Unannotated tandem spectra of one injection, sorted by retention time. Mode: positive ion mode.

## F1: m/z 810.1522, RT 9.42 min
strong (>30%): 365.136 283.260 115.113
medium (5-30%): 173.154 366.132 175.129 117.093 231.193 281.245 284.264

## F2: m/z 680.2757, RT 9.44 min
strong (>30%): 365.136 337.104
medium (5-30%): 366.139 338.105

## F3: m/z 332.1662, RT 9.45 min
strong (>30%): 149.060
medium (5-30%): 105.033 150.063 106.034 267.169
weak (<5%): 245.897 274.884 277.217 291.116 207.028

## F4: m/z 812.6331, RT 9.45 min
strong (>30%): 809.612 810.116 810.612 811.117 173.155
medium (5-30%): 115.112 365.134 808.698 283.263 545.391

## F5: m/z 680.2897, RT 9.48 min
strong (>30%): 365.135 337.104
medium (5-30%): 366.138 338.107 367.144

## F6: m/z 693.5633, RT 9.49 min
strong (>30%): 269.717 255.229 241.220 353.078 309.277 685.012 103.022 382.115 531.756 125.104

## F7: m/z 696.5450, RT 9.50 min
strong (>30%): 694.032 693.528 694.534
medium (5-30%): 695.034 173.154 117.092 381.105 283.262 694.631 359.267

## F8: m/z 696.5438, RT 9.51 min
strong (>30%): 693.528 694.033 694.533
medium (5-30%): 695.027 685.519 117.088 283.261 679.469 115.110 231.199

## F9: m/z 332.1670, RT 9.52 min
strong (>30%): 149.060 105.034
medium (5-30%): 150.063 151.069
weak (<5%): 274.163 106.040 107.968 247.002 329.190

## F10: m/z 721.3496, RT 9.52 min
strong (>30%): 381.112 281.241 283.262 714.857 284.263 393.174 715.804 217.133 106.038 337.107

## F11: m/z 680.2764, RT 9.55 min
strong (>30%): 365.136 337.104
medium (5-30%): 366.140 338.107
weak (<5%): 367.144 339.104

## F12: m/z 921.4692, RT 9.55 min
strong (>30%): 789.994 677.976 565.959 341.934 250.913 454.943 678.980
medium (5-30%): 546.960 545.949 543.962

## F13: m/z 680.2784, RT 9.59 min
strong (>30%): 365.135 337.104
medium (5-30%): 366.138 338.104 367.140
weak (<5%): 663.449

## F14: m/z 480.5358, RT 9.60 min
strong (>30%): 141.112 112.083 435.365 284.293 256.264 102.090 366.140 442.299
medium (5-30%): 413.256 133.085

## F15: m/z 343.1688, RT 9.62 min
strong (>30%): 163.075 105.034 164.079
medium (5-30%): 107.966 106.037 341.401 162.830 341.271
weak (<5%): 290.180 165.091

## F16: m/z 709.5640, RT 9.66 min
strong (>30%): 365.137
medium (5-30%): 366.139 309.277 367.139

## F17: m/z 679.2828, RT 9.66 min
strong (>30%): 365.136 337.105
medium (5-30%): 366.138 338.110 367.148 339.111
weak (<5%): 439.205 665.470

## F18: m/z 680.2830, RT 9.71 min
strong (>30%): 365.136 337.104
medium (5-30%): 366.137 338.107 367.143
weak (<5%): 243.099

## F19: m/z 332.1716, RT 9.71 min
strong (>30%): 149.061 105.034
medium (5-30%): 150.062
weak (<5%): 148.963 149.104 106.037 315.126

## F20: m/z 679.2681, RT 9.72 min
strong (>30%): 365.135 337.105
medium (5-30%): 366.138 338.107

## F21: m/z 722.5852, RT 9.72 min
strong (>30%): 115.112 381.118 117.092 366.144 720.639 720.983 720.547 499.077 359.855 226.952

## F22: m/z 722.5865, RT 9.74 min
strong (>30%): 381.113 173.153 283.264 117.090 720.619 284.263 365.138 382.109
medium (5-30%): 299.211 714.035

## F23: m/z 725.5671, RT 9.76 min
strong (>30%): 723.053 722.548 723.555 724.050
medium (5-30%): 381.113 115.112 722.310 173.153 337.108 382.118

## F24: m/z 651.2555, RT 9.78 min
strong (>30%): 337.104
medium (5-30%): 338.106 255.236 339.103 112.085
weak (<5%): 336.292 226.953 430.874 256.227 107.966

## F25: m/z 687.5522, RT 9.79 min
strong (>30%): 309.279
medium (5-30%): 310.281 133.087 365.141 684.633 338.103 167.141 643.427 155.107 233.179

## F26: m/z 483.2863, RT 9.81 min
strong (>30%): 141.115
medium (5-30%): 142.115 112.086 107.966 141.913 411.730 435.380 261.123 416.241 103.859

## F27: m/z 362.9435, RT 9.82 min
strong (>30%): 163.076 164.079 226.952
medium (5-30%): 105.033 345.161 344.159 158.962 296.203 343.150 217.972

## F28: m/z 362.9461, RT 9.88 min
strong (>30%): 163.076 164.077 105.033
medium (5-30%): 106.038 243.095 244.107 329.294 158.971 204.973 226.949

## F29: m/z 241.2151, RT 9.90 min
strong (>30%): 197.991 232.924 158.097 184.886 123.124 198.919 214.987 230.177 208.079 212.154

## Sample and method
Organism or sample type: Homo sapiens
MS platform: maXis
Material: skin swab
Dataset: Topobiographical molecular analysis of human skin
